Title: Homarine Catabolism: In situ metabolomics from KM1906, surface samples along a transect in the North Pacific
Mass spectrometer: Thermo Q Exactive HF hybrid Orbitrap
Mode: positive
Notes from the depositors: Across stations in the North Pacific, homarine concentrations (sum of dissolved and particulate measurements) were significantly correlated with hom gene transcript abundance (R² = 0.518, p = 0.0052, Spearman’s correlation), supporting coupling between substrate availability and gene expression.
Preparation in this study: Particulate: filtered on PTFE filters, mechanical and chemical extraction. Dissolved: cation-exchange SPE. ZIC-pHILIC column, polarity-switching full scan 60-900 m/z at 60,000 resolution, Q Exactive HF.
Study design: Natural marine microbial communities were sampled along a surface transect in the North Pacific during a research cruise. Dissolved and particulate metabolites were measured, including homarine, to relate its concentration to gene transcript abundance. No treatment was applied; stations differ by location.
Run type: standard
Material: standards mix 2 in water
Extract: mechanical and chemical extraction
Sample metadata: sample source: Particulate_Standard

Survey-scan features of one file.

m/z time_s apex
88.113 1197 7.0e4
272.143 1197 4.0e4
198.185 1197 2.9e4
98.995 1198 9.1e4
397.972 1198 3.7e4
107.086 1198 3.1e4
171.138 1199 3.6e4
123.117 1199 3.4e4
89.060 1199 2.9e4
308.991 1200 6.3e4
80.980 1200 5.9e4
199.053 1200 4.0e4
215.019 1200 3.0e4
136.000 1200 2.9e4
175.990 1201 3.6e4
343.296 1201 3.3e4
86.061 1202 1.3e5
120.973 1202 4.6e4
153.033 1202 3.5e4
191.164 1202 3.0e4
225.984 1203 3.5e4
77.039 1204 7.9e4
496.918 1204 5.6e4
142.996 1204 5.0e4
189.160 1204 4.2e4
228.019 1204 3.7e4
157.134 1204 3.7e4
164.137 1204 2.9e4
284.988 1205 1.2e5
83.536 1205 9.2e4
142.048 1205 4.9e4
257.933 1205 4.5e4
544.940 1205 4.4e4
416.979 1205 3.3e4
161.013 1205 3.0e4
153.091 1205 3.0e4
140.015 1205 2.8e4
103.551 1206 4.2e4
211.097 1206 4.0e4
647.885 1206 3.5e4
242.996 1206 3.0e4
525.895 1206 2.9e4
184.029 1207 1.0e5
343.154 1207 4.1e4
197.995 1207 4.0e4
289.984 1207 3.9e4
123.396 1207 3.8e4
159.065 1207 3.4e4
239.964 1207 3.3e4
394.007 1207 3.1e4
253.952 1207 3.0e4
157.980 1208 1.4e5
253.965 1208 6.2e4
230.085 1208 4.4e4
173.081 1208 4.2e4
130.086 1208 4.1e4
260.009 1208 4.1e4
236.953 1208 3.9e4
251.985 1208 3.6e4
105.045 1209 5.6e4
141.014 1209 3.1e4
113.071 1210 3.9e4
128.019 1210 3.9e4
398.968 1210 3.4e4
191.957 1210 4.7e4
153.033 1210 4.3e4
123.921 1210 3.0e4
498.951 1211 8.1e4
178.023 1211 5.2e4
122.687 1211 3.6e4
141.091 1211 3.2e4
116.953 1211 3.0e4
229.199 1211 2.9e4
171.960 1212 1.1e5
240.986 1212 3.0e4
142.002 1214 1.3e5
183.036 1214 3.4e4
227.253 1215 5.3e4
123.117 1215 3.3e4
180.073 1215 3.1e4
175.990 1215 3.0e4
101.060 1215 2.8e4
316.000 1216 4.3e4
190.050 1216 3.4e4
167.107 1216 2.8e4
262.050 1217 4.6e4
247.961 1217 4.0e4
144.139 1217 3.2e4
183.078 1218 4.8e4
111.081 1218 3.1e4
354.978 1218 2.9e4
86.061 1219 1.2e5
130.933 1219 1.1e5
454.961 1219 4.3e4
254.999 1219 3.8e4
189.160 1219 3.5e4
139.123 1219 3.1e4
206.934 1219 3.0e4
114.956 1219 1.8e5
647.884 1219 3.5e4
126.066 1221 4.1e4
236.953 1221 2.9e4
439.995 1222 4.2e4
155.107 1222 3.2e4
124.038 1223 1.8e5
102.029 1223 3.4e4
203.007 1223 3.0e4
87.056 1223 3.0e4
398.968 1224 3.7e4
142.123 1224 3.5e4
278.995 1224 3.3e4
343.154 1224 3.1e4
603.894 1224 3.1e4
153.091 1224 3.0e4
219.989 1224 2.9e4
104.908 1225 8.1e4
228.232 1225 3.8e4
234.134 1225 3.6e4
145.028 1226 3.6e4
122.097 1226 3.3e4
174.993 1226 3.1e4
77.039 1227 6.2e4
106.038 1227 3.6e4
271.274 1227 3.5e4
177.026 1227 3.3e4
122.687 1227 2.9e4
110.060 1227 2.9e4
180.073 1228 3.9e4
183.078 1228 3.1e4
116.953 1228 2.9e4
113.071 1228 2.8e4
233.981 1229 9.9e4
128.019 1229 3.7e4
104.107 1229 2.8e4
499.952 1229 4.1e4
115.123 1229 2.8e4
414.981 1230 9.7e4
368.098 1230 4.9e4
104.050 1230 4.4e4
354.978 1230 3.7e4
130.086 1230 3.1e4
77.039 1232 6.3e4
116.071 1232 3.4e4
260.009 1232 3.2e4
353.936 1232 2.9e4
157.134 1233 4.0e4
206.934 1233 3.7e4
142.996 1233 3.7e4
111.040 1234 1.9e5
181.122 1234 3.7e4
327.001 1234 3.6e4
151.097 1235 3.9e4
85.077 1235 3.2e4
155.107 1235 3.1e4
195.975 1236 8.9e4
141.091 1236 3.0e4
109.065 1236 3.0e4
169.122 1236 2.9e4
398.968 1237 4.0e4
188.924 1237 3.5e4
343.154 1237 3.3e4
328.978 1238 8.9e4
191.957 1238 4.2e4
98.990 1238 3.2e4
113.071 1238 3.1e4
236.953 1238 3.0e4
91.030 1238 2.9e4
239.964 1238 3.6e4
164.136 1238 3.3e4
243.031 1238 3.2e4
647.884 1239 4.5e4
136.000 1239 3.4e4
230.065 1239 3.1e4
89.060 1239 3.1e4
73.532 1240 1.1e5
497.919 1240 3.2e4
316.000 1240 3.2e4
123.112 1240 2.7e4
225.984 1241 3.5e4
475.935 1241 3.2e4
171.138 1241 3.1e4
211.097 1241 2.9e4
217.006 1242 4.9e4
238.988 1243 7.8e4
136.997 1243 4.9e4
133.967 1244 2.7e4
544.939 1245 4.9e4
394.007 1245 3.6e4
122.687 1245 3.0e4
240.998 1246 1.6e5
112.062 1246 1.2e5
214.971 1246 5.4e4
215.019 1246 4.6e4
85.051 1246 3.9e4
197.995 1246 3.8e4
73.077 1246 3.1e4
314.997 1247 1.6e5
141.005 1247 1.2e5
649.884 1247 4.6e4
502.915 1247 3.8e4
